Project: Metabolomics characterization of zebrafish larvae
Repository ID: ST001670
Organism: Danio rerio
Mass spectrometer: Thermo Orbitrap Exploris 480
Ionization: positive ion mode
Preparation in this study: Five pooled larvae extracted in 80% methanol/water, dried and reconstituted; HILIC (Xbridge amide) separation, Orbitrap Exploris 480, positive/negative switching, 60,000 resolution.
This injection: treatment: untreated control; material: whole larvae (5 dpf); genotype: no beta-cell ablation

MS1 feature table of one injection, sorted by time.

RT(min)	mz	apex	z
6.24	330.130	2.0e5	-
6.24	704.273	2.0e5	1
6.24	165.076	1.9e5	-
6.24	284.331	1.9e5	-
6.24	416.250	1.8e5	-
6.24	443.286	1.7e5	-
6.24	205.071	1.6e5	-
6.24	402.358	1.6e5	-
6.24	330.337	1.5e5	-
6.24	304.300	1.4e5	-
6.24	176.092	1.4e5	-
6.24	212.067	1.3e5	-
6.24	316.223	1.3e5	-
6.24	302.117	1.2e5	-
6.24	292.049	1.1e5	-
6.24	258.169	1.1e5	-
6.24	146.081	1.0e5	-
6.24	398.191	9.8e4	-
6.24	329.128	8.5e4	-
6.24	89.843	8.4e4	-
6.24	169.061	8.3e4	-
6.24	188.092	7.9e4	-
6.24	312.119	7.8e4	-
6.24	493.266	7.5e4	-
6.24	261.145	6.8e4	-
6.25	379.159	6.8e5	1
6.25	159.058	6.4e5	-
6.25	342.239	5.5e5	1
6.25	166.086	3.1e5	-
6.25	281.161	2.0e5	-
6.25	508.277	1.7e5	-
6.25	374.203	1.6e5	-
6.25	203.103	1.6e5	-
6.25	340.151	1.4e5	-
6.25	239.100	1.4e5	-
6.25	301.096	1.3e5	-
6.25	158.067	1.2e5	-
6.25	310.083	1.1e5	-
6.25	368.218	1.1e5	-
6.25	542.355	1.1e5	-
6.25	153.041	9.4e4	-
6.25	346.311	8.9e4	-
6.25	393.174	8.1e4	-
6.25	336.068	6.7e4	-
6.26	249.127	5.4e5	-
6.26	192.069	4.3e5	-
6.26	304.226	2.3e5	-
6.26	267.134	2.2e5	-
6.26	319.246	2.2e5	-
6.26	219.098	2.0e5	-
6.26	275.171	1.1e5	-
6.26	196.064	1.0e5	-
6.26	459.129	9.5e4	-
6.26	252.038	6.6e4	-
6.27	223.108	4.6e5	-
6.27	362.287	2.2e5	-
6.27	299.105	2.1e5	-
6.27	227.102	2.0e5	-
6.27	168.072	1.7e5	-
6.27	275.143	1.7e5	-
6.27	312.155	1.6e5	-
6.27	236.139	1.5e5	-
6.27	200.092	1.3e5	-
6.27	373.245	1.3e5	-
6.27	431.105	1.3e5	-
6.27	261.154	1.2e5	-
6.27	452.351	1.0e5	-
6.27	338.171	9.5e4	-
6.27	201.087	9.2e4	-
6.27	203.086	8.7e4	-
6.27	345.138	8.3e4	-
6.27	350.260	7.9e4	-
6.27	219.076	7.6e4	-
6.27	318.300	7.4e4	-
6.27	371.363	7.3e4	-
6.28	281.150	5.8e5	1
6.28	351.337	5.2e5	1
6.28	253.118	4.9e5	-
6.28	212.059	3.5e5	-
6.28	246.029	3.3e5	-
6.28	476.250	3.2e5	1
6.28	226.097	3.0e5	-
6.28	288.192	2.5e5	-
6.28	263.139	2.3e5	-
6.28	252.073	2.1e5	-
6.28	183.186	2.1e5	-
6.28	332.218	2.0e5	-
6.28	346.055	1.8e5	-
6.28	286.311	1.3e5	-
6.28	274.274	1.1e5	-
6.28	455.240	9.9e4	-
6.28	325.321	9.3e4	-
6.28	267.153	9.0e4	-
6.28	182.081	9.0e4	-
6.28	241.080	8.6e4	-
6.28	226.118	8.6e4	-
6.28	260.222	7.0e4	-
6.28	352.124	6.4e4	-
6.29	387.260	5.5e5	1
6.29	112.051	4.4e5	-
